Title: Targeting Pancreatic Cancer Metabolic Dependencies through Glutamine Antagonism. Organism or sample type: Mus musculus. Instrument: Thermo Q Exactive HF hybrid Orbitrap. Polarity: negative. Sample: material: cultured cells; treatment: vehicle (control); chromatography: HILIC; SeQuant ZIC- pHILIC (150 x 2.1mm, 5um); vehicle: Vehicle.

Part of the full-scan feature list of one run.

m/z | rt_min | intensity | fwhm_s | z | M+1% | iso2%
111.0076 | 5.99 | 3.6e4 | 53 | - | - | -
246.1193 | 6.02 | 3.2e4 | 15 | - | - | -
167.0567 | 6.04 | 1.2e5 | 233 | - | - | -
160.0606 | 6.04 | 1.1e5 | 20 | - | - | -
126.9037 | 6.06 | 1.0e5 | 135 | - | - | -
168.0492 | 6.08 | 1.0e5 | 336 | - | - | -
166.0915 | 6.08 | 7.5e4 | 16 | - | - | -
166.0155 | 6.08 | 6.7e4 | 16 | - | - | -
136.0182 | 6.08 | 5.1e4 | 16 | - | - | -
132.0113 | 6.11 | 5.1e4 | 19 | - | - | -
236.0919 | 6.11 | 3.2e4 | 23 | - | - | -
94.9630 | 6.15 | 5.1e4 | 17 | - | - | -
127.9834 | 6.15 | 4.4e4 | 20 | - | - | -
134.0749 | 6.15 | 3.2e4 | 10 | - | - | -
134.0187 | 6.15 | 3.1e4 | 11 | - | - | -
166.0924 | 6.17 | 7.9e4 | 9 | - | - | -
209.1248 | 6.22 | 8.1e4 | 18 | - | - | -
221.0924 | 6.24 | 4.7e4 | 17 | - | - | -
202.1077 | 6.26 | 1.3e5 | 21 | - | - | -
121.9139 | 6.26 | 2.6e4 | 9 | - | - | -
166.0912 | 6.28 | 5.9e4 | 10 | - | - | -
73.0284 | 6.28 | 5.4e4 | 17 | - | - | -
244.1295 | 6.28 | 2.7e4 | 33 | - | - | -
110.9745 | 6.30 | 1.4e5 | 13 | - | - | -
166.0141 | 6.30 | 8.1e4 | 10 | - | - | -
94.9624 | 6.30 | 5.5e4 | 10 | - | - | -
180.0405 | 6.32 | 2.9e4 | 19 | - | - | -
206.0460 | 6.35 | 4.6e4 | 58 | - | - | -
157.1224 | 6.35 | 3.6e4 | 35 | - | - | -
120.9963 | 6.35 | 2.6e4 | 5 | - | - | -
140.0705 | 6.39 | 6.1e4 | 77 | - | - | -
410.1554 | 6.39 | 4.7e4 | 25 | 1 | 24 | -
185.0810 | 6.39 | 3.7e4 | 79 | - | - | -
120.0172 | 6.41 | 1.0e5 | 8 | - | - | -
119.9691 | 6.41 | 7.1e4 | 6 | - | - | -
94.9960 | 6.41 | 5.6e4 | 18 | - | - | -
154.9463 | 6.41 | 3.6e4 | 20 | - | - | -
187.1079 | 6.43 | 9.2e4 | 15 | - | - | -
166.0925 | 6.43 | 8.3e4 | 15 | - | - | -
91.0365 | 6.43 | 3.6e4 | 20 | - | - | -
106.0397 | 6.45 | 1.5e5 | 7 | - | - | -
88.0391 | 6.45 | 1.0e5 | 23 | - | - | -
107.0349 | 6.45 | 4.6e4 | 8 | - | - | -
78.0356 | 6.48 | 3.0e4 | 34 | - | - | -
119.9697 | 6.50 | 1.0e5 | 11 | - | - | -
120.0177 | 6.50 | 7.2e4 | 5 | - | - | -
128.0358 | 6.50 | 4.5e4 | 8 | - | - | -
91.0055 | 6.50 | 3.3e4 | 16 | - | - | -
91.0370 | 6.50 | 2.7e4 | 10 | - | - | -
190.0171 | 6.52 | 6.9e4 | 20 | 1 | 8 | -
166.0910 | 6.54 | 6.1e4 | 7 | - | - | -
121.9346 | 6.54 | 3.1e4 | 13 | - | - | -
78.0124 | 6.54 | 2.7e4 | 19 | - | - | -
110.9974 | 6.57 | 1.3e5 | 4 | - | - | -
194.0242 | 6.57 | 8.8e4 | 16 | - | - | -
111.0393 | 6.57 | 8.1e4 | 9 | - | - | -
166.0148 | 6.59 | 6.8e4 | 16 | - | - | -
127.9826 | 6.59 | 6.7e4 | 11 | - | - | -
94.9627 | 6.59 | 5.4e4 | 16 | - | - | -
134.8643 | 6.59 | 4.7e4 | 19 | - | - | -
121.8905 | 6.59 | 4.4e4 | 17 | - | - | -
431.1768 | 6.59 | 3.3e4 | 19 | - | - | -
190.0239 | 6.59 | 3.2e4 | 11 | - | - | -
203.8335 | 6.62 | 5.5e4 | 143 | - | - | -
121.9123 | 6.62 | 4.6e4 | 15 | - | - | -
438.0928 | 6.62 | 3.7e4 | 15 | - | - | -
434.0859 | 6.62 | 3.0e4 | 16 | - | - | -
78.0238 | 6.62 | 2.8e4 | 7 | - | - | -
205.8315 | 6.64 | 5.1e4 | 141 | 1 | 19 | -
305.0356 | 6.64 | 3.4e4 | 18 | - | - | -
78.0345 | 6.64 | 2.8e4 | 12 | - | - | -
434.1398 | 6.67 | 1.2e5 | 18 | 1 | 17 | -
181.0497 | 6.67 | 1.2e5 | 19 | - | - | -
110.0235 | 6.67 | 1.0e5 | 19 | - | - | -
190.1183 | 6.67 | 3.2e4 | 9 | - | - | -
82.9665 | 6.69 | 1.3e5 | 11 | - | - | -
110.9970 | 6.69 | 1.1e5 | 6 | 1 | 7 | -
243.1302 | 6.69 | 9.1e4 | 11 | - | - | -
166.0174 | 6.69 | 6.1e4 | 15 | - | - | -
94.9960 | 6.69 | 5.8e4 | 12 | - | - | -
91.0364 | 6.69 | 3.9e4 | 12 | - | - | -
265.0435 | 6.72 | 1.9e5 | 18 | 1 | 8 | -
454.1486 | 6.72 | 1.1e5 | 18 | 1 | 19 | -
121.9348 | 6.72 | 4.6e4 | 10 | - | - | -
173.0921 | 6.72 | 4.5e4 | 28 | - | - | -
78.0125 | 6.72 | 4.3e4 | 6 | - | - | -
509.1118 | 6.72 | 3.9e4 | 14 | - | - | -
78.0350 | 6.72 | 3.7e4 | 6 | - | - | -
121.9141 | 6.72 | 3.5e4 | 9 | - | - | -
78.0241 | 6.72 | 3.4e4 | 10 | - | - | -
121.8906 | 6.74 | 4.4e4 | 9 | - | - | -
84.9356 | 6.74 | 4.0e4 | 16 | - | - | -
432.1039 | 6.74 | 3.0e4 | 15 | - | - | -
200.0555 | 6.77 | 8.4e4 | 22 | - | - | -
164.1082 | 6.77 | 6.5e4 | 15 | - | - | -
78.0357 | 6.77 | 3.9e4 | 6 | - | - | -
413.1665 | 6.77 | 3.0e4 | 34 | - | - | -
196.0276 | 6.77 | 3.0e4 | 20 | - | - | -
223.7973 | 6.77 | 2.8e4 | 26 | - | - | -
495.1156 | 6.79 | 1.3e5 | 19 | 1 | 19 | -
242.9945 | 6.79 | 7.6e4 | 16 | 1 | 9 | -
82.9395 | 6.79 | 7.4e4 | 13 | - | - | -
243.1311 | 6.79 | 7.3e4 | 13 | - | - | -
417.1619 | 6.79 | 5.9e4 | 22 | - | - | -
78.0134 | 6.79 | 3.7e4 | 9 | - | - | -
481.1925 | 6.79 | 2.9e4 | 27 | - | - | -
164.0335 | 6.82 | 6.9e4 | 16 | 1 | 17 | -
94.9629 | 6.82 | 5.8e4 | 16 | - | - | -
156.0745 | 6.82 | 4.9e4 | 18 | - | - | -
121.9124 | 6.82 | 4.5e4 | 15 | - | - | -
111.0082 | 6.82 | 3.9e4 | 7 | - | - | -
147.0442 | 6.84 | 7.4e4 | 11 | - | - | -
156.0738 | 6.84 | 5.1e4 | 14 | - | - | -
487.6463 | 6.84 | 2.9e4 | 35 | - | - | -
494.1191 | 6.84 | 2.8e4 | 18 | - | - | -
383.0753 | 6.84 | 2.6e4 | 28 | - | - | -
173.0947 | 6.86 | 1.3e5 | 15 | - | - | -
147.0437 | 6.86 | 8.5e4 | 14 | - | - | -
127.9832 | 6.86 | 8.1e4 | 14 | - | - | -
166.0157 | 6.86 | 7.5e4 | 27 | - | - | -
91.0054 | 6.86 | 3.6e4 | 19 | - | - | -
78.0243 | 6.86 | 3.6e4 | 11 | - | - | -
425.0117 | 6.86 | 3.3e4 | 20 | - | - | -
121.8927 | 6.86 | 3.2e4 | 10 | - | - | -
253.1297 | 6.86 | 3.1e4 | 25 | - | - | -
157.0496 | 6.86 | 2.6e4 | 17 | - | - | -
135.0021 | 6.89 | 1.7e5 | 8 | - | - | -
121.9110 | 6.89 | 5.8e4 | 5 | - | - | -
78.0346 | 6.89 | 4.2e4 | 8 | - | - | -
78.0115 | 6.89 | 4.1e4 | 7 | - | - | -
497.1872 | 6.89 | 3.2e4 | 21 | - | - | -
328.0440 | 6.89 | 3.0e4 | 19 | - | - | -
401.0816 | 6.89 | 3.0e4 | 8 | - | - | -
414.0886 | 6.89 | 2.7e4 | 28 | - | - | -
164.1090 | 6.91 | 8.3e4 | 15 | - | - | -
128.0354 | 6.91 | 7.7e4 | 14 | - | - | -
166.0927 | 6.91 | 7.7e4 | 15 | - | - | -
174.1400 | 6.91 | 7.5e4 | 15 | - | - | -
94.9963 | 6.91 | 6.7e4 | 17 | - | - | -
121.9130 | 6.91 | 6.0e4 | 11 | - | - | -
404.1298 | 6.91 | 4.6e4 | 13 | - | - | -
165.0742 | 6.93 | 1.6e5 | 5 | - | - | -
78.0353 | 6.93 | 4.3e4 | 5 | - | - | -
78.0128 | 6.93 | 4.3e4 | 8 | - | - | -
125.8987 | 6.95 | 1.6e5 | 17 | - | - | -
129.0122 | 6.95 | 5.2e4 | 25 | - | - | -
345.1767 | 6.95 | 3.0e4 | 31 | - | - | -
174.1389 | 6.97 | 5.8e4 | 24 | - | - | -
443.1057 | 6.97 | 5.1e4 | 13 | - | - | -
174.0556 | 6.97 | 4.4e4 | 10 | - | - | -
78.0366 | 6.97 | 3.8e4 | 6 | - | - | -
121.8930 | 6.99 | 3.9e4 | 6 | - | - | -
215.0552 | 6.99 | 2.7e4 | 20 | - | - | -
164.0349 | 6.99 | 2.6e4 | 10 | - | - | -
346.1180 | 7.02 | 1.3e5 | 18 | - | - | -
89.0382 | 7.02 | 1.3e5 | 5 | - | - | -
136.0268 | 7.02 | 6.5e4 | 19 | - | - | -
121.9152 | 7.02 | 4.4e4 | 5 | - | - | -
121.9366 | 7.02 | 4.3e4 | 14 | - | - | -
106.0397 | 7.02 | 3.6e4 | 11 | - | - | -
203.1027 | 7.04 | 6.3e4 | 22 | - | - | -
223.9631 | 7.04 | 6.2e4 | 17 | - | - | -
324.0737 | 7.04 | 4.3e4 | 23 | - | - | -
78.0138 | 7.04 | 3.5e4 | 10 | - | - | -
116.0339 | 7.04 | 3.4e4 | 12 | - | - | -
121.9139 | 7.06 | 5.9e4 | 5 | - | - | -
121.8915 | 7.06 | 5.0e4 | 9 | - | - | -
487.6533 | 7.06 | 3.5e4 | 12 | - | - | -
226.0776 | 7.06 | 3.4e4 | 22 | - | - | -
146.0446 | 7.08 | 9.7e4 | 5 | - | - | -
418.1928 | 7.08 | 6.6e4 | 26 | - | - | -
315.0327 | 7.08 | 4.5e4 | 16 | - | - | -
91.0364 | 7.08 | 3.9e4 | 28 | - | - | -
78.0248 | 7.08 | 3.8e4 | 11 | - | - | -
128.0356 | 7.10 | 7.3e4 | 10 | - | - | -
127.9834 | 7.10 | 6.9e4 | 17 | - | - | -
166.0156 | 7.10 | 6.5e4 | 17 | - | - | -
94.9630 | 7.10 | 6.3e4 | 17 | - | - | -
121.8903 | 7.10 | 5.2e4 | 6 | - | - | -
78.0128 | 7.10 | 5.2e4 | 7 | - | - | -
78.0351 | 7.10 | 5.2e4 | 6 | - | - | -
121.9342 | 7.10 | 4.5e4 | 6 | - | - | -
74.0236 | 7.10 | 3.3e4 | 19 | - | - | -
127.8965 | 7.10 | 3.0e4 | 25 | - | - | -
244.1292 | 7.12 | 3.9e4 | 32 | - | - | -
197.0046 | 7.12 | 3.7e4 | 23 | - | - | -
185.0812 | 7.12 | 3.1e4 | 10 | - | - | -
166.0928 | 7.14 | 6.9e4 | 10 | - | - | -
94.9964 | 7.14 | 6.8e4 | 10 | - | - | -
286.0296 | 7.14 | 6.2e4 | 16 | - | - | -
78.0246 | 7.14 | 3.7e4 | 9 | - | - | -
117.0350 | 7.14 | 3.5e4 | 17 | - | - | -
121.8914 | 7.14 | 3.3e4 | 4 | - | - | -
87.0076 | 7.16 | 9.7e4 | 18 | - | - | -
473.1983 | 7.16 | 5.9e4 | 19 | - | - | -
78.0142 | 7.16 | 3.4e4 | 7 | - | - | -
78.0369 | 7.16 | 3.3e4 | 11 | - | - | -
135.0579 | 7.18 | 1.1e5 | 8 | - | - | -
188.0602 | 7.18 | 6.2e4 | 13 | - | - | -
121.9150 | 7.18 | 5.8e4 | 9 | - | - | -
121.8933 | 7.18 | 5.1e4 | 12 | - | - | -
78.0252 | 7.18 | 3.5e4 | 7 | - | - | -
78.0354 | 7.20 | 5.6e4 | 5 | - | - | -
91.0542 | 7.20 | 5.2e4 | 10 | - | - | -
186.0447 | 7.20 | 3.9e4 | 14 | - | - | -
102.0545 | 7.20 | 3.0e4 | 25 | - | - | -
168.0494 | 7.23 | 5.8e4 | 13 | - | - | -
121.9329 | 7.23 | 5.1e4 | 11 | - | - | -
185.0808 | 7.23 | 4.1e4 | 41 | - | - | -
226.0824 | 7.23 | 3.9e4 | 19 | - | - | -
157.0494 | 7.23 | 3.7e4 | 40 | - | - | -
128.0358 | 7.25 | 7.7e4 | 14 | - | - | -
121.9113 | 7.25 | 6.8e4 | 8 | - | - | -
78.0123 | 7.25 | 5.5e4 | 10 | - | - | -
487.6422 | 7.25 | 3.4e4 | 14 | - | - | -
270.9744 | 7.27 | 1.4e5 | 18 | - | - | -
186.1124 | 7.27 | 8.0e4 | 19 | - | - | -
94.9959 | 7.27 | 7.7e4 | 32 | - | - | -
288.9850 | 7.27 | 6.2e4 | 19 | - | - | -
121.9342 | 7.27 | 5.6e4 | 8 | - | - | -
121.8889 | 7.27 | 5.4e4 | 10 | - | - | -
78.0348 | 7.27 | 5.2e4 | 7 | - | - | -
78.0233 | 7.27 | 4.4e4 | 7 | - | - | -
172.0601 | 7.27 | 3.6e4 | 19 | - | - | -
75.0076 | 7.27 | 3.5e4 | 37 | - | - | -
201.0758 | 7.27 | 2.6e4 | 31 | - | - | -
186.1129 | 7.30 | 6.8e4 | 11 | - | - | -
199.0373 | 7.30 | 3.1e4 | 4 | - | - | -
269.9783 | 7.30 | 3.1e4 | 18 | - | - | -
377.1410 | 7.30 | 2.9e4 | 21 | - | - | -
192.9968 | 7.30 | 2.6e4 | 16 | - | - | -
130.1125 | 7.32 | 1.4e5 | 13 | - | - | -
137.1318 | 7.32 | 7.6e4 | 13 | - | - | -
121.9120 | 7.32 | 6.1e4 | 5 | - | - | -
205.8314 | 7.32 | 5.5e4 | 18 | - | - | -
169.0972 | 7.34 | 1.7e5 | 37 | - | - | -
206.0459 | 7.34 | 6.3e4 | 22 | - | - | -
195.9988 | 7.34 | 3.1e4 | 22 | - | - | -
154.9461 | 7.36 | 1.7e5 | 14 | - | - | -
136.1003 | 7.36 | 5.4e4 | 8 | - | - | -
111.0073 | 7.36 | 4.9e4 | 33 | - | - | -
121.9153 | 7.36 | 4.8e4 | 13 | - | - | -
78.0367 | 7.36 | 4.2e4 | 5 | - | - | -
78.0138 | 7.36 | 4.1e4 | 6 | - | - | -
172.0610 | 7.36 | 3.2e4 | 9 | - | - | -
203.8334 | 7.38 | 5.2e4 | 18 | - | - | -
173.9563 | 7.38 | 2.6e4 | 23 | - | - | -
127.9825 | 7.40 | 9.1e4 | 17 | - | - | -
166.0145 | 7.40 | 9.0e4 | 5 | - | - | -
94.9624 | 7.40 | 8.4e4 | 17 | - | - | -
121.9134 | 7.40 | 5.4e4 | 5 | - | - | -
185.0809 | 7.40 | 4.9e4 | 20 | - | - | -
78.0357 | 7.40 | 4.4e4 | 9 | - | - | -
225.9076 | 7.40 | 2.9e4 | 19 | - | - | -
310.1285 | 7.40 | 2.7e4 | 53 | - | - | -
125.8986 | 7.42 | 1.6e5 | 23 | - | - | -
237.0871 | 7.42 | 7.4e4 | 19 | - | - | -
134.8638 | 7.42 | 6.8e4 | 9 | - | - | -
420.1974 | 7.42 | 5.0e4 | 27 | - | - | -
194.1055 | 7.42 | 4.9e4 | 15 | - | - | -
232.9237 | 7.42 | 3.4e4 | 15 | - | - | -
339.0968 | 7.42 | 3.1e4 | 24 | - | - | -
154.9463 | 7.44 | 1.6e5 | 8 | - | - | -
130.1133 | 7.44 | 1.5e5 | 8 | - | - | -
137.1326 | 7.44 | 8.7e4 | 13 | - | - | -
94.9963 | 7.44 | 8.4e4 | 22 | - | - | -
136.0998 | 7.44 | 5.6e4 | 19 | - | - | -
121.9116 | 7.44 | 5.0e4 | 9 | - | - | -
121.8894 | 7.44 | 4.1e4 | 8 | - | - | -
132.8666 | 7.46 | 1.4e5 | 18 | - | - | -
188.0919 | 7.46 | 1.2e5 | 15 | - | - | -
140.0703 | 7.46 | 9.6e4 | 27 | - | - | -
331.1612 | 7.46 | 5.6e4 | 26 | 1 | 21 | -
165.9785 | 7.46 | 4.9e4 | 7 | - | - | -
78.0350 | 7.46 | 4.2e4 | 8 | - | - | -
78.0125 | 7.46 | 3.9e4 | 5 | - | - | -
107.9328 | 7.48 | 1.3e5 | 42 | - | - | -
89.0380 | 7.48 | 8.5e4 | 8 | - | - | -
217.0822 | 7.48 | 7.8e4 | 19 | 1 | 11 | -
121.9127 | 7.48 | 5.8e4 | 11 | - | - | -
205.0643 | 7.48 | 3.1e4 | 17 | - | - | -
121.9354 | 7.50 | 4.6e4 | 13 | - | - | -
121.8905 | 7.50 | 4.6e4 | 9 | - | - | -
241.1072 | 7.50 | 3.6e4 | 25 | - | - | -
195.9994 | 7.50 | 3.6e4 | 25 | - | - | -
435.0649 | 7.50 | 3.4e4 | 18 | - | - | -
165.9779 | 7.53 | 5.7e4 | 23 | - | - | -
329.0472 | 7.53 | 3.1e4 | 9 | - | - | -
449.0233 | 7.53 | 3.1e4 | 12 | - | - | -
216.9419 | 7.53 | 2.9e4 | 8 | - | - | -
106.0398 | 7.53 | 2.8e4 | 12 | - | - | -
184.0605 | 7.53 | 2.6e4 | 27 | - | - | -
301.9995 | 7.55 | 5.3e4 | 8 | - | - | -
78.0127 | 7.55 | 5.2e4 | 5 | - | - | -
166.0924 | 7.57 | 8.1e4 | 17 | - | - | -
121.8922 | 7.57 | 5.7e4 | 7 | - | - | -
78.0375 | 7.57 | 5.3e4 | 7 | - | - | -
93.0175 | 7.57 | 3.4e4 | 87 | - | - | -
157.1228 | 7.57 | 3.3e4 | 23 | - | - | -
478.1594 | 7.59 | 1.9e5 | 25 | 1 | 20 | -
135.0011 | 7.59 | 1.2e5 | 9 | - | - | -
121.9366 | 7.59 | 5.6e4 | 8 | - | - | -
121.9148 | 7.59 | 3.9e4 | 5 | - | - | -
78.0315 | 7.59 | 2.7e4 | 11 | - | - | -
396.1147 | 7.61 | 1.9e5 | 21 | 1 | 19 | -
557.1341 | 7.61 | 1.9e5 | 16 | 1 | 24 | -
135.0588 | 7.61 | 1.7e5 | 16 | - | - | -
89.0403 | 7.61 | 6.0e4 | 24 | - | - | -
247.0926 | 7.61 | 5.7e4 | 30 | - | - | -
78.0241 | 7.61 | 5.4e4 | 9 | - | - | -
127.8963 | 7.61 | 3.3e4 | 16 | - | - | -
78.0456 | 7.61 | 3.0e4 | 5 | - | - | -
143.1064 | 7.61 | 3.0e4 | 16 | - | - | -
121.9103 | 7.64 | 9.7e4 | 7 | - | - | -
78.0345 | 7.64 | 8.4e4 | 6 | - | - | -
121.9325 | 7.64 | 7.3e4 | 6 | - | - | -
78.0229 | 7.64 | 6.8e4 | 7 | - | - | -
89.0082 | 7.64 | 6.8e4 | 8 | - | - | -
121.8888 | 7.64 | 6.6e4 | 15 | - | - | -
418.0968 | 7.64 | 5.3e4 | 24 | - | - | -
78.0454 | 7.64 | 3.7e4 | 7 | - | - | -
265.7454 | 7.64 | 3.6e4 | 14 | - | - | -
268.4097 | 7.64 | 3.5e4 | 19 | - | - | -
803.2310 | 7.64 | 3.5e4 | 14 | 1 | 42 | -
266.9884 | 7.64 | 3.2e4 | 16 | - | - | -
78.0014 | 7.64 | 3.2e4 | 10 | - | - | -
91.0387 | 7.66 | 1.5e5 | 12 | - | - | -
121.9568 | 7.66 | 3.5e4 | 13 | - | - | -
121.9230 | 7.66 | 2.7e4 | 16 | - | - | -
121.8899 | 7.69 | 9.4e4 | 17 | - | - | -
94.9625 | 7.69 | 7.8e4 | 18 | - | - | -
91.0050 | 7.69 | 4.1e4 | 26 | - | - | -
176.0555 | 7.69 | 3.0e4 | 17 | - | - | -
339.1220 | 7.69 | 2.6e4 | 28 | - | - | -
121.9119 | 7.71 | 1.2e5 | 16 | - | - | -
78.0126 | 7.71 | 9.4e4 | 13 | - | - | -
543.1382 | 7.71 | 5.9e4 | 21 | - | - | -
136.0269 | 7.71 | 5.9e4 | 18 | - | - | -
78.0240 | 7.71 | 5.6e4 | 17 | - | - | -
121.9212 | 7.71 | 3.7e4 | 14 | - | - | -
121.9336 | 7.73 | 9.5e4 | 9 | - | - | -
78.0349 | 7.73 | 6.9e4 | 9 | - | - | -
487.6434 | 7.73 | 6.1e4 | 11 | - | - | -
266.0439 | 7.73 | 5.4e4 | 15 | - | - | -
268.1081 | 7.73 | 5.4e4 | 16 | - | - | -
313.9300 | 7.73 | 3.3e4 | 26 | - | - | -
121.9554 | 7.73 | 3.0e4 | 12 | - | - | -
305.2481 | 7.73 | 3.0e4 | 13 | - | - | -
78.0293 | 7.73 | 2.9e4 | 18 | - | - | -
121.9231 | 7.73 | 2.9e4 | 8 | - | - | -
266.9164 | 7.73 | 2.7e4 | 13 | - | - | -
127.6923 | 7.73 | 2.6e4 | 21 | - | - | -
121.9127 | 7.75 | 1.2e5 | 9 | - | - | -
155.0087 | 7.75 | 1.2e5 | 18 | - | - | -
78.0117 | 7.75 | 6.8e4 | 8 | - | - | -
121.9356 | 7.75 | 5.7e4 | 9 | - | - | -
267.9991 | 7.75 | 5.5e4 | 5 | - | - | -
290.0579 | 7.75 | 3.4e4 | 29 | - | - | -
78.0351 | 7.77 | 9.6e4 | 10 | - | - | -
598.1482 | 7.77 | 5.6e4 | 13 | 1 | 23 | -
244.0930 | 7.77 | 5.4e4 | 20 | - | - | -
78.0464 | 7.77 | 4.6e4 | 12 | - | - | -
78.0015 | 7.77 | 3.8e4 | 12 | - | - | -
129.0308 | 7.77 | 3.2e4 | 18 | - | - | -
121.9191 | 7.77 | 2.6e4 | 19 | - | - | -
121.9346 | 7.79 | 9.9e4 | 12 | - | - | -
78.0237 | 7.79 | 7.5e4 | 14 | - | - | -
743.4032 | 7.79 | 4.9e4 | 22 | 1 | 36 | -
78.0010 | 7.79 | 4.1e4 | 20 | - | - | -
136.1004 | 7.79 | 4.1e4 | 8 | - | - | -
121.8680 | 7.79 | 3.4e4 | 21 | - | - | -
268.0221 | 7.79 | 3.0e4 | 22 | - | - | -
266.1293 | 7.79 | 2.9e4 | 22 | - | - | -
267.2319 | 7.79 | 2.6e4 | 28 | - | - | -
130.1126 | 7.81 | 1.2e5 | 18 | - | - | -
78.0127 | 7.81 | 7.0e4 | 9 | - | - | -
78.0244 | 7.81 | 5.8e4 | 9 | - | - | -
137.0739 | 7.83 | 9.5e4 | 15 | - | - | -
165.9780 | 7.83 | 6.9e4 | 13 | - | - | -
89.0414 | 7.83 | 5.3e4 | 36 | - | - | -
157.1221 | 7.83 | 4.6e4 | 29 | - | - | -
150.0161 | 7.83 | 3.9e4 | 22 | - | - | -
78.0467 | 7.83 | 3.0e4 | 6 | - | - | -
121.9061 | 7.83 | 2.8e4 | 22 | - | - | -
71.0127 | 7.83 | 2.7e4 | 11 | - | - | -
273.0753 | 7.85 | 1.5e5 | 17 | - | - | -
150.9198 | 7.85 | 1.1e5 | 15 | - | - | -
121.9346 | 7.85 | 7.5e4 | 9 | - | - | -
78.0356 | 7.85 | 6.2e4 | 12 | - | - | -
152.9185 | 7.85 | 3.3e4 | 20 | - | - | -
121.9570 | 7.85 | 2.6e4 | 6 | - | - | -
143.1066 | 7.85 | 2.6e4 | 18 | - | - | -
137.1320 | 7.87 | 8.7e4 | 17 | - | - | -
121.8908 | 7.87 | 5.9e4 | 10 | - | - | -
78.0132 | 7.87 | 4.5e4 | 6 | - | - | -
152.9176 | 7.87 | 3.9e4 | 15 | - | - | -
78.0250 | 7.87 | 3.8e4 | 9 | - | - | -
91.0364 | 7.87 | 3.7e4 | 40 | - | - | -
116.9332 | 7.89 | 1.0e5 | 130 | - | - | -
94.9631 | 7.91 | 6.8e4 | 24 | - | - | -
